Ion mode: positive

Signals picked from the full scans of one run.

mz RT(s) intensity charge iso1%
581.537 975 4.9e1 - -
692.643 975 4.6e1 - -
574.498 975 4.2e1 - -
600.508 975 3.4e1 - -
653.645 975 3.1e1 - -
710.601 975 2.6e1 - -
482.435 975 2.4e1 - -
695.601 975 2.2e1 - -
649.076 975 7.7e1 - -
638.606 975 6.1e1 - -
371.083 976 7.6e1 - -
562.488 976 6.7e1 1 44
635.576 976 6.0e1 - -
579.529 976 5.8e1 - -
644.570 976 5.4e1 1 67
549.478 976 3.3e1 - -
182.188 976 2.4e1 - -
938.507 976 2.1e1 - -
620.564 976 8.0e1 - -
662.606 976 6.7e1 - -
554.520 976 6.2e1 - -
562.497 976 5.9e1 - -
631.551 976 4.8e1 - -
623.584 976 4.6e1 - -
548.478 976 4.3e1 - -
586.504 976 3.4e1 - -
601.508 976 3.0e1 - -
724.611 976 2.0e1 - -
492.411 976 1.7e1 - -
766.670 976 1.6e1 - -
716.645 977 3.8e1 - -
577.509 977 3.8e1 - -
629.514 977 3.3e1 - -
687.611 977 3.0e1 - -
215.123 977 2.5e1 - -
141.989 977 1.8e1 - -
729.636 977 1.7e1 - -
536.477 977 5.4e1 - -
103.964 977 2.2e1 - -
158.968 977 2.1e1 - -
647.590 978 4.3e1 - -
720.666 978 3.6e1 - -
413.248 978 3.6e1 - -
535.457 978 3.2e1 - -
598.582 978 2.9e1 - -
607.256 978 5.7e1 - -
595.564 978 4.2e1 - -
670.567 978 3.7e1 - -
656.571 978 3.6e1 - -
698.594 978 3.2e1 - -
146.981 978 3.1e1 - -
532.453 978 2.6e1 - -
492.424 978 1.6e1 - -
466.375 978 1.5e1 - -
596.561 979 7.7e1 - -
144.985 979 7.6e1 - -
633.557 979 4.9e1 - -
591.517 979 4.3e1 - -
539.505 979 3.7e1 - -
544.454 979 1.9e1 - -
602.520 979 6.4e1 - -
650.589 979 5.9e1 - -
678.640 979 4.6e1 - -
647.578 979 4.5e1 - -
560.474 979 4.1e1 - -
273.161 979 2.9e1 - -
506.443 979 1.9e1 - -
756.640 979 1.5e1 - -
568.540 980 6.9e1 - -
537.483 980 2.9e1 - -
590.522 980 7.5e1 - -
616.538 980 6.0e1 - -
593.543 980 5.6e1 - -
619.554 980 5.1e1 - -
637.587 980 4.7e1 - -
605.533 980 4.7e1 - -
598.575 980 3.4e1 - -
710.623 980 2.6e1 - -
518.442 980 2.0e1 - -
141.985 980 1.7e1 - -
536.485 981 5.0e1 - -
649.587 981 5.0e1 - -
714.623 981 3.3e1 - -
643.549 981 3.3e1 - -
532.447 981 3.2e1 - -
143.965 981 2.6e1 - -
103.960 981 2.3e1 - -
485.326 981 1.9e1 - -
624.594 981 5.6e1 - -
588.512 981 5.5e1 - -
607.563 981 5.0e1 - -
184.984 981 3.0e1 - -
684.578 981 3.0e1 - -
141.003 981 1.7e1 - -
391.265 981 1.5e1 - -
618.556 982 8.0e1 - -
674.608 982 6.4e1 - -
146.985 982 3.8e1 - -
561.479 982 2.6e1 - -
1199.675 982 2.6e1 - -
692.654 982 4.9e1 - -
525.490 982 3.0e1 - -
552.513 983 7.5e1 - -
720.656 983 4.7e1 - -
642.545 983 4.0e1 - -
577.520 983 3.6e1 - -
573.448 983 2.4e1 - -
648.588 983 6.5e1 - -
524.482 983 4.5e1 - -
702.641 983 4.4e1 - -
562.499 984 6.2e1 - -
660.587 984 6.0e1 - -
663.615 984 4.7e1 - -
614.528 984 4.7e1 - -
699.573 984 2.4e1 - -
613.144 984 2.2e1 - -
482.445 984 2.1e1 - -
618.545 984 8.0e1 - -
596.566 984 6.5e1 - -
630.537 984 5.3e1 - -
658.567 984 4.9e1 - -
540.515 984 4.7e1 1 52
413.243 984 4.2e1 - -
581.545 984 4.1e1 - -
549.480 984 3.3e1 - -
651.610 984 3.1e1 - -
523.453 984 2.9e1 - -
484.454 984 2.2e1 - -
643.248 985 6.7e1 - -
616.541 985 6.1e1 - -
591.520 985 5.8e1 - -
510.471 985 4.0e1 - -
537.479 985 3.1e1 - -
657.559 985 2.7e1 - -
684.570 985 2.7e1 - -
669.556 985 2.5e1 - -
497.448 985 1.6e1 - -
524.477 985 5.1e1 - -
629.528 985 3.5e1 - -
613.127 985 2.6e1 - -
638.168 985 2.1e1 - -
611.146 986 6.6e1 - -
676.623 986 5.7e1 - -
688.606 986 4.8e1 - -
567.534 986 4.7e1 - -
937.520 986 3.2e1 - -
615.516 986 3.0e1 - -
622.568 986 6.9e1 - -
610.570 986 6.4e1 - -
607.551 986 6.0e1 - -
565.511 986 4.7e1 - -
628.541 986 4.5e1 - -
631.541 986 3.9e1 - -
273.160 986 3.2e1 - -
671.568 986 3.0e1 - -
494.432 986 2.4e1 - -
542.527 986 2.4e1 - -
548.487 987 4.6e1 - -
512.484 987 4.7e1 - -
560.470 987 3.8e1 - -
704.630 987 3.8e1 - -
551.498 987 3.4e1 - -
612.134 988 4.6e1 - -
539.511 988 2.9e1 - -
545.441 988 1.7e1 - -
717.679 988 1.5e1 - -
647.573 988 5.1e1 - -
146.982 988 4.0e1 - -
508.458 988 2.8e1 - -
102.132 988 2.2e1 - -
620.562 989 6.9e1 - -
664.609 989 5.8e1 - -
600.511 989 3.8e1 - -
710.633 989 3.2e1 - -
705.477 989 3.0e1 - -
937.504 989 2.3e1 - -
482.428 989 2.3e1 - -
143.963 989 2.0e1 - -
592.542 989 7.6e1 - -
526.492 989 5.2e1 - -
593.538 989 5.1e1 - -
605.538 989 4.6e1 - -
684.585 989 4.0e1 - -
229.138 989 3.1e1 - -
723.599 989 2.0e1 - -
719.662 989 1.9e1 - -
731.667 989 1.9e1 - -
638.598 990 5.8e1 - -
579.521 990 4.5e1 - -
670.582 990 4.1e1 - -
697.592 990 3.1e1 - -
573.463 990 2.6e1 - -
521.455 990 2.5e1 - -
659.582 990 4.1e1 - -
413.251 990 4.1e1 - -
690.629 990 3.9e1 - -
679.631 990 3.1e1 - -
608.567 991 8.3e1 - -
616.526 991 6.0e1 - -
623.585 991 4.9e1 - -
617.529 991 4.7e1 - -
661.598 991 4.3e1 - -
600.495 991 3.6e1 - -
563.496 991 3.4e1 - -
613.473 991 2.9e1 - -
102.094 991 1.6e1 - -
648.592 991 7.9e1 - -
624.586 991 7.0e1 - -
674.593 991 5.3e1 - -
635.576 991 5.0e1 - -
708.617 991 4.5e1 - -
560.477 991 4.4e1 - -
546.460 991 4.2e1 - -
656.560 991 4.1e1 - -
691.610 991 3.3e1 - -
547.460 991 2.8e1 - -
525.481 991 2.5e1 - -
217.103 991 1.9e1 - -
622.571 992 8.3e1 - -
566.532 992 7.9e1 - -
578.520 992 7.2e1 - -
663.616 992 3.8e1 - -
338.331 992 2.6e1 - -
556.554 992 2.2e1 - -
273.157 992 3.7e1 - -
539.498 992 3.6e1 - -
732.673 992 2.9e1 - -
482.437 992 2.6e1 - -
500.488 992 2.0e1 - -
640.497 992 1.7e1 - -
632.569 993 8.2e1 - -
610.586 993 5.6e1 - -
441.269 993 3.2e1 - -
620.567 993 8.1e1 - -
662.598 993 6.5e1 - -
644.548 993 4.9e1 - -
519.423 993 1.6e1 - -
610.569 994 7.2e1 - -
550.498 994 5.7e1 - -
577.505 994 4.3e1 - -
675.600 994 4.2e1 - -
534.462 994 4.1e1 - -
720.657 994 3.4e1 - -
544.435 994 2.3e1 - -
617.409 994 2.1e1 - -
406.316 994 1.6e1 - -
536.477 994 6.0e1 - -
642.555 994 3.9e1 - -
526.504 994 3.4e1 - -
520.452 994 3.0e1 - -
158.965 994 2.6e1 - -
484.459 994 1.6e1 - -
678.614 995 5.4e1 - -
579.525 995 4.6e1 - -
621.559 995 4.6e1 - -
563.489 995 4.1e1 - -
644.559 995 4.0e1 - -
522.465 995 3.6e1 - -
711.629 995 2.1e1 - -
527.497 995 1.6e1 - -
616.527 995 5.5e1 - -
605.541 995 4.4e1 - -
579.515 995 4.3e1 - -
542.529 995 2.4e1 - -
443.302 995 2.0e1 - -
736.654 996 3.3e1 - -
586.500 996 3.1e1 - -
572.472 996 2.7e1 - -
521.455 996 2.0e1 - -
504.425 996 1.6e1 - -
660.590 996 6.3e1 - -
607.551 996 6.3e1 - -
666.618 996 6.3e1 - -
668.583 996 3.9e1 - -
182.190 996 2.6e1 - -
533.443 996 1.9e1 - -
419.295 996 1.6e1 - -
645.560 997 4.4e1 - -
611.577 997 3.4e1 - -
583.558 997 2.9e1 - -
683.579 997 2.3e1 - -
619.552 998 5.3e1 - -
688.610 998 5.2e1 - -
614.519 998 3.5e1 - -
562.498 998 5.3e1 - -
651.594 998 4.3e1 - -
623.575 998 4.3e1 - -
186.142 998 1.5e1 - -
538.495 999 6.3e1 - -
664.624 999 5.4e1 - -
635.582 999 5.0e1 - -
630.540 999 4.6e1 - -
167.032 999 4.9e1 - -
229.139 999 2.9e1 - -
657.568 999 2.6e1 - -
676.615 1000 5.4e1 - -
610.569 1000 5.2e1 - -
631.547 1000 3.5e1 - -
429.226 1000 2.7e1 - -
608.570 1000 7.8e1 - -
618.542 1000 6.3e1 - -
783.520 1000 5.8e1 - -
570.557 1000 3.1e1 - -
629.531 1000 3.0e1 - -
721.674 1000 2.5e1 - -
483.442 1000 1.6e1 - -
646.576 1001 6.4e1 - -
633.562 1001 4.6e1 - -
672.595 1001 3.9e1 - -
603.522 1001 3.9e1 - -
663.611 1001 3.7e1 - -
541.508 1001 2.9e1 - -
669.571 1001 2.7e1 - -
659.564 1001 3.4e1 - -
129.992 1001 3.2e1 - -
648.591 1002 6.7e1 - -
658.562 1002 4.6e1 - -
661.581 1002 4.3e1 - -
158.968 1002 4.0e1 - -
625.589 1002 3.2e1 - -
700.599 1002 2.9e1 - -
496.460 1002 2.8e1 - -
537.487 1002 2.5e1 - -
556.537 1002 2.5e1 - -
622.582 1002 7.5e1 - -
564.506 1002 7.4e1 1 53
536.487 1002 4.1e1 - -
158.964 1002 3.7e1 - -
510.464 1002 3.5e1 1 53
103.961 1002 2.4e1 - -
702.634 1003 4.5e1 - -
581.538 1003 4.4e1 - -
577.510 1003 3.9e1 - -
645.548 1003 3.9e1 - -
732.643 1003 3.3e1 - -
102.133 1003 2.9e1 - -
401.914 1003 1.4e1 - -
636.593 1003 7.6e1 - -
604.540 1003 7.1e1 1 51
662.597 1003 6.5e1 - -
718.639 1003 4.1e1 - -
659.575 1003 3.8e1 - -
551.490 1003 3.7e1 - -
558.458 1003 2.9e1 - -
696.612 1003 2.9e1 - -
652.609 1004 5.9e1 - -
616.524 1004 5.8e1 - -
605.529 1004 5.3e1 - -
576.506 1004 5.3e1 - -
579.528 1004 5.1e1 - -
226.950 1004 4.9e1 - -
510.471 1004 4.5e1 - -
647.580 1004 4.2e1 - -
686.607 1004 4.1e1 - -
706.634 1004 4.1e1 - -
614.530 1004 2.9e1 - -
229.137 1004 2.8e1 - -
764.681 1004 2.2e1 - -
519.442 1004 1.8e1 - -
770.716 1004 1.5e1 - -
684.598 1004 3.3e1 - -
549.471 1004 3.2e1 - -
572.475 1004 3.1e1 - -
643.537 1004 3.0e1 - -
469.892 1004 1.5e1 - -
754.654 1004 1.5e1 - -
632.558 1005 6.0e1 - -
624.592 1005 5.9e1 - -
550.491 1005 5.6e1 - -
602.524 1005 5.4e1 - -
690.627 1005 5.2e1 - -
615.517 1005 3.3e1 - -
697.584 1005 2.6e1 - -
555.539 1005 2.4e1 - -
634.584 1005 7.3e1 - -
554.525 1005 5.5e1 - -
716.632 1005 4.3e1 - -
702.648 1005 3.7e1 - -
734.665 1005 3.6e1 - -
736.652 1005 3.0e1 - -
535.469 1005 2.7e1 - -
532.460 1005 2.4e1 - -
719.645 1005 2.4e1 - -
514.510 1005 2.2e1 - -
559.461 1005 2.1e1 - -
170.095 1005 1.5e1 - -
630.545 1006 6.5e1 - -
265.961 1006 5.3e1 - -
546.452 1006 3.5e1 - -
745.631 1006 2.6e1 - -
535.457 1006 2.5e1 - -
487.331 1006 2.0e1 - -
618.540 1006 6.5e1 - -
617.537 1006 4.3e1 - -
668.577 1006 3.4e1 - -
569.539 1006 3.1e1 - -
714.638 1006 3.1e1 - -
304.963 1006 2.6e1 - -
506.437 1006 2.3e1 - -
215.117 1006 2.3e1 - -
